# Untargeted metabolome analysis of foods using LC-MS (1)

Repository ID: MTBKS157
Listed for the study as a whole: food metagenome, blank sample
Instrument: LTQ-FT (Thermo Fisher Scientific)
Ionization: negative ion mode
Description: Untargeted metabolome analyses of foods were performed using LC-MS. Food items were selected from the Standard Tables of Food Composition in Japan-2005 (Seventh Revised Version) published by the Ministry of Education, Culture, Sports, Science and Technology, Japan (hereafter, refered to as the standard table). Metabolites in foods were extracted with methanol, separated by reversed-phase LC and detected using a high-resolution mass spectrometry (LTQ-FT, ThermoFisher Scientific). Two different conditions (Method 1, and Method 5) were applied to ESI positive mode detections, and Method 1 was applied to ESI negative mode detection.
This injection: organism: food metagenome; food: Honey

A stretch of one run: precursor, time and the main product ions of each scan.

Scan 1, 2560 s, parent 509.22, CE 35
185.14   4 | 257.14   5 | 303.04   7 | 328.42   8 | 329.36   11 |
347.24   100 | 419.20   7 | 465.32   6 | 466.39   4 | 490.61   8 |
491.34   52

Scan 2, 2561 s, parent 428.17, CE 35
280.24   30 | 324.23   100

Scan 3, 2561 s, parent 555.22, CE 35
231.20   8 | 355.36   8 | 357.40   9 | 375.33   42 | 381.09   17 |
393.23   100 | 401.38   11 | 407.11   12 | 448.39   15 | 465.23   7 |
474.69   18 | 479.38   8 | 499.83   16 | 509.03   17 | 511.25   17 |
512.52   13 | 535.19   11 | 537.23   32

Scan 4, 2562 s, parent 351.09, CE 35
263.20   10 | 305.10   100 | 307.16   68 | 323.21   6

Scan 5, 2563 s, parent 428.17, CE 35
280.26   28 | 324.11   100

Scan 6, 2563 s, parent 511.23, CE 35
187.20   4 | 331.23   14 | 349.32   100 | 493.40   41

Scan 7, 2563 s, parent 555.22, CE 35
231.30   25 | 332.56   18 | 333.38   14 | 341.29   14 | 360.35   9 |
375.21   35 | 393.27   57 | 394.35   10 | 429.16   11 | 434.33   9 |
465.38   21 | 483.32   22 | 493.46   10 | 509.11   27 | 511.49   22 |
519.08   18 | 536.50   12 | 537.23   100

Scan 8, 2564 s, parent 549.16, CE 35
250.09   10 | 309.24   8 | 343.00   9 | 369.17   22 | 385.38   13 |
387.12   29 | 405.14   8 | 429.36   29 | 453.21   16 | 459.17   15 |
469.65   10 | 488.66   16 | 489.60   14 | 503.23   100 | 504.99   17 |
517.22   9 | 529.21   38 | 531.52   8

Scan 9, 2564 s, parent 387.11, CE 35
225.13   27 | 263.17   4 | 297.19   13 | 325.14   11 | 327.21   20 |
339.21   5 | 341.10   100 | 343.04   13 | 351.11   5 | 366.99   9 |
369.11   33

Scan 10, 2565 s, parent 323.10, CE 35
100.85   29 | 112.97   34 | 118.98   7 | 124.99   7 | 130.90   7 |
142.97   29 | 160.97   100 | 178.88   17 | 202.96   17 | 221.09   22 |
233.07   100 | 235.10   7 | 263.12   7 | 275.08   7 | 277.10   20 |
279.13   6 | 293.04   10 | 305.13   41

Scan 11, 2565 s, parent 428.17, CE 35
280.16   28 | 324.10   100

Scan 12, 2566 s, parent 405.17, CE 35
201.22   10 | 225.16   100 | 243.25   23 | 315.18   7 | 345.21   9 |
359.20   9 | 361.05   7 | 387.19   9

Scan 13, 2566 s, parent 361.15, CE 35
155.07   5 | 199.10   100 | 241.13   4 | 271.17   16 | 300.59   5 |
301.20   40 | 317.12   4 | 343.25   11

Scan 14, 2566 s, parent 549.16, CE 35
225.07   7 | 236.10   7 | 330.31   7 | 386.11   11 | 387.24   29 |
402.35   13 | 415.42   12 | 429.30   15 | 430.47   7 | 453.04   21 |
461.16   13 | 476.99   13 | 487.56   12 | 489.34   19 | 503.27   100 |
505.44   19 | 527.24   11 | 531.31   29

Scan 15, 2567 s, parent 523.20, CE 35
199.06   35 | 271.09   5 | 301.11   21 | 343.14   5 | 361.15   100 |
403.27   11 | 433.19   15 | 463.16   31 | 505.14   13

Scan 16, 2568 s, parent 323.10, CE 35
100.95   21 | 113.00   30 | 118.93   7 | 124.99   8 | 131.01   6 |
142.95   30 | 160.93   100 | 179.00   17 | 203.11   11 | 220.99   16 |
233.06   98 | 235.14   7 | 263.11   8 | 275.11   13 | 277.11   21 |
279.18   7 | 293.16   7 | 305.09   46

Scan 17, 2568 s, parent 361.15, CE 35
160.98   6 | 199.08   100 | 223.17   4 | 241.22   4 | 270.99   19 |
301.16   44 | 343.20   11

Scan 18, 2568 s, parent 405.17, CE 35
201.11   11 | 225.07   100 | 243.22   16 | 359.21   5 | 385.39   5 |
387.20   9

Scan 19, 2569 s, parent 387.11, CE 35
179.01   5 | 225.10   27 | 262.91   5 | 297.07   13 | 313.32   4 |
327.24   11 | 341.18   100 | 343.34   9 | 368.24   6 | 369.21   12

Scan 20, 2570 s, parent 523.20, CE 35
155.11   5 | 199.07   39 | 271.15   4 | 301.17   16 | 343.15   7 |
361.15   100 | 403.16   12 | 433.12   14 | 463.23   31 | 505.26   22

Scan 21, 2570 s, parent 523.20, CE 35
155.15   4 | 199.09   37 | 200.04   32 | 301.08   13 | 302.19   19 |
343.21   9 | 344.25   10 | 361.15   57 | 362.18   100 | 403.22   6 |
404.23   11 | 433.14   6 | 434.25   16 | 463.20   12 | 464.16   39 |
505.16   10 | 506.19   32

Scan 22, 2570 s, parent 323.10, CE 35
100.92   19 | 112.97   29 | 118.94   6 | 125.01   6 | 143.01   20 |
160.91   100 | 179.02   15 | 203.04   12 | 215.02   4 | 221.02   18 |
233.03   76 | 235.12   7 | 263.07   7 | 275.16   7 | 277.13   19 |
279.08   6 | 293.10   9 | 305.07   38

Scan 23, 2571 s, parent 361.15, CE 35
155.13   7 | 161.02   6 | 199.07   100 | 271.05   15 | 301.06   29 |
343.24   7

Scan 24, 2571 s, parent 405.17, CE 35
201.11   6 | 225.15   100 | 243.19   12 | 314.87   6 | 359.28   5 |
361.23   5 | 387.33   6

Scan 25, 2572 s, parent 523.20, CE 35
199.14   49 | 271.02   5 | 301.08   21 | 343.05   12 | 361.21   100 |
403.21   10 | 433.12   14 | 463.22   25 | 505.20   21

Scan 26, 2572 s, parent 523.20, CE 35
155.08   7 | 199.04   63 | 200.15   28 | 301.13   18 | 302.14   13 |
341.13   5 | 343.18   13 | 344.08   9 | 361.17   96 | 362.15   100 |
403.26   12 | 404.31   13 | 433.21   15 | 434.22   14 | 463.23   26 |
464.30   31 | 505.18   33 | 506.28   32

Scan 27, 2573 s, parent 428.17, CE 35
280.15   28 | 281.24   14 | 324.12   100 | 325.13   48

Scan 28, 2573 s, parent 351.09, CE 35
263.22   9 | 305.06   100 | 307.20   65 | 323.24   6

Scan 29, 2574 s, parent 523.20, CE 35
199.03   57 | 200.12   20 | 270.96   5 | 301.10   19 | 302.12   8 |
343.34   19 | 344.29   7 | 361.17   100 | 362.20   53 | 403.22   13 |
404.26   8 | 433.15   16 | 434.26   10 | 463.18   36 | 464.28   16 |
505.20   42 | 506.24   27

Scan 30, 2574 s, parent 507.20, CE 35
201.02   17 | 291.34   5 | 309.31   11 | 325.29   9 | 326.18   33 |
327.24   43 | 345.11   100 | 363.15   17 | 387.30   9 | 393.50   8 |
415.87   11 | 417.39   11 | 433.38   6 | 447.38   13 | 461.28   10 |
463.43   25 | 489.36   68 | 490.32   6
